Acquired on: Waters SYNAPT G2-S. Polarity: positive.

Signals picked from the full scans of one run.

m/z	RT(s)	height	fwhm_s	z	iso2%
600.461	59	2.5e2	25	-	-
311.203	63	3.2e2	40	-	-
794.686	122	1.5e3	21	-	-
834.539	122	1.3e3	30	-	-
760.133	126	1.2e3	25	-	-
844.465	131	1.3e3	33	-	-
748.527	131	1.3e3	17	-	-
801.540	131	1.3e3	56	-	-
828.609	131	1.2e3	43	-	-
760.041	134	1.4e3	35	-	-
829.493	134	1.3e3	59	-	-
760.118	134	9.9e2	26	-	-
806.639	134	9.9e2	26	-	-
738.452	139	1.4e3	59	-	-
816.539	139	1.3e3	33	-	-
477.311	139	1.3e3	30	-	-
808.422	139	1.2e3	21	-	-
326.965	139	1.1e3	138	-	-
297.046	143	1.4e3	55	-	-
503.105	143	1.3e3	38	-	-
763.218	143	1.1e3	26	-	-
357.012	148	1.5e3	55	-	-
606.370	148	1.1e3	46	-	-
622.405	152	1.3e3	29	-	-
759.379	152	1.1e3	26	-	-
448.340	152	1.0e3	29	-	-
233.078	160	1.4e3	133	-	-
489.313	160	1.1e3	63	-	-
167.082	164	1.5e3	26	-	-
631.112	164	1.1e3	53	-	-
318.131	164	1.0e3	38	-	-
159.008	169	9.5e2	21	-	-
526.328	173	1.3e3	41	-	-
143.030	173	1.2e3	17	-	-
514.308	173	1.0e3	38	-	-
476.308	177	1.3e3	50	-	-
550.627	181	1.5e3	253	-	-
782.146	181	1.0e3	121	-	-
840.638	185	1.1e3	38	-	-
539.283	185	1.1e3	46	-	-
